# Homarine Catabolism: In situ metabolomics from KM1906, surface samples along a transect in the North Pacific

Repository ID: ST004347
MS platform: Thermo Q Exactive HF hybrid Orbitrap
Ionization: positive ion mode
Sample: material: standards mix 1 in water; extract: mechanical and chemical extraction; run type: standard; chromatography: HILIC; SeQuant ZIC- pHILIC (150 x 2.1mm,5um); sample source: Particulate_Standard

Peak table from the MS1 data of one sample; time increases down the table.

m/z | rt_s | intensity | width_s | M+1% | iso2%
196.080 | 509 | 3.2e4 | 10 | - | -
477.120 | 509 | 2.6e4 | 8 | - | -
117.102 | 509 | 2.4e4 | 10 | - | -
411.989 | 509 | 2.4e4 | 17 | - | -
432.062 | 510 | 8.9e4 | 16 | - | -
327.130 | 510 | 5.3e4 | 19 | - | -
204.063 | 510 | 4.5e4 | 13 | - | -
269.011 | 510 | 2.8e4 | 14 | - | -
181.122 | 510 | 2.6e4 | 14 | - | -
198.149 | 510 | 2.6e4 | 15 | - | -
62.982 | 510 | 2.5e4 | 15 | - | -
95.086 | 510 | 4.8e4 | 104 | - | -
285.070 | 510 | 4.2e4 | 5 | - | -
90.055 | 510 | 3.0e4 | 34 | - | -
359.138 | 510 | 2.8e4 | 15 | - | -
158.081 | 510 | 2.5e4 | 16 | - | -
141.091 | 510 | 2.4e4 | 7 | - | -
121.065 | 511 | 8.0e4 | 23 | - | -
366.373 | 511 | 2.9e4 | 24 | - | -
145.985 | 511 | 2.7e4 | 18 | - | -
109.076 | 511 | 2.6e4 | 9 | - | -
124.047 | 512 | 6.2e4 | 13 | - | -
250.051 | 512 | 4.5e4 | 66 | - | -
260.059 | 512 | 2.9e4 | 15 | - | -
227.201 | 512 | 2.8e4 | 14 | - | -
186.185 | 512 | 2.6e4 | 8 | - | -
91.051 | 512 | 2.4e4 | 14 | - | -
300.977 | 513 | 4.0e4 | 14 | - | -
172.152 | 513 | 2.9e4 | 7 | - | -
147.055 | 513 | 2.9e4 | 13 | - | -
286.103 | 514 | 1.2e5 | 22 | - | -
245.077 | 514 | 4.5e4 | 20 | - | -
258.206 | 514 | 3.5e4 | 61 | - | -
115.076 | 514 | 2.9e4 | 9 | - | -
85.078 | 514 | 2.7e4 | 7 | - | -
194.045 | 515 | 4.1e4 | 23 | - | -
236.106 | 515 | 3.4e4 | 14 | - | -
167.093 | 515 | 2.8e4 | 13 | - | -
227.183 | 516 | 3.9e4 | 14 | - | -
124.037 | 516 | 3.8e4 | 5 | - | -
184.085 | 516 | 3.1e4 | 25 | - | -
128.107 | 516 | 3.1e4 | 29 | - | -
201.018 | 516 | 2.6e4 | 5 | - | -
106.066 | 516 | 2.4e4 | 21 | - | -
259.008 | 517 | 3.1e4 | 17 | - | -
62.982 | 517 | 3.1e4 | 14 | - | -
287.105 | 517 | 2.9e4 | 15 | - | -
124.004 | 517 | 2.7e4 | 11 | - | -
132.077 | 518 | 6.7e4 | 67 | - | -
195.088 | 518 | 5.9e4 | 52 | - | -
110.060 | 518 | 3.0e4 | 7 | - | -
127.073 | 519 | 1.2e5 | 147 | - | -
208.063 | 519 | 8.4e4 | 14 | - | -
285.069 | 519 | 2.4e4 | 5 | - | -
102.034 | 519 | 1.2e5 | 14 | - | -
230.175 | 519 | 3.7e4 | 41 | - | -
314.147 | 519 | 3.6e4 | 18 | - | -
536.165 | 519 | 3.0e4 | 11 | - | -
105.045 | 520 | 5.8e4 | 30 | - | -
107.086 | 520 | 3.9e4 | 24 | - | -
241.003 | 520 | 3.6e4 | 37 | - | -
124.048 | 520 | 3.6e4 | 9 | - | -
130.472 | 520 | 3.5e4 | 14 | - | -
145.097 | 520 | 3.1e4 | 9 | - | -
275.135 | 521 | 8.0e4 | 14 | - | -
227.175 | 521 | 3.7e4 | 30 | - | -
270.148 | 521 | 3.7e4 | 9 | - | -
453.156 | 521 | 3.1e4 | 6 | - | -
104.037 | 521 | 3.1e4 | 11 | - | -
109.065 | 521 | 3.1e4 | 29 | - | -
129.976 | 521 | 3.0e4 | 9 | - | -
127.087 | 521 | 3.0e4 | 35 | - | -
106.075 | 521 | 2.9e4 | 10 | - | -
148.112 | 521 | 2.6e4 | 6 | - | -
90.526 | 521 | 2.5e4 | 5 | - | -
233.075 | 522 | 4.9e4 | 13 | - | -
483.130 | 522 | 4.8e4 | 15 | - | -
236.073 | 522 | 4.6e4 | 15 | - | -
85.078 | 522 | 3.4e4 | 12 | - | -
441.120 | 522 | 3.2e4 | 5 | - | -
341.174 | 523 | 1.1e5 | 13 | - | -
82.066 | 523 | 5.7e4 | 23 | - | -
216.095 | 523 | 5.4e4 | 8 | - | -
438.135 | 523 | 3.6e4 | 9 | - | -
106.053 | 523 | 3.5e4 | 28 | - | -
89.060 | 523 | 3.3e4 | 64 | - | -
144.077 | 523 | 3.1e4 | 5 | - | -
319.114 | 523 | 2.7e4 | 7 | - | -
396.394 | 523 | 2.6e4 | 9 | - | -
263.052 | 524 | 8.5e4 | 23 | - | -
227.301 | 524 | 6.3e4 | 14 | - | -
261.054 | 524 | 6.1e4 | 21 | - | -
371.327 | 524 | 3.6e4 | 54 | - | -
155.107 | 524 | 3.3e4 | 8 | - | -
190.031 | 524 | 3.1e4 | 9 | - | -
234.133 | 524 | 2.8e4 | 12 | - | -
129.702 | 525 | 4.2e4 | 17 | - | -
426.128 | 525 | 3.6e4 | 5 | - | -
204.009 | 525 | 3.4e4 | 8 | - | -
212.139 | 525 | 2.8e4 | 5 | - | -
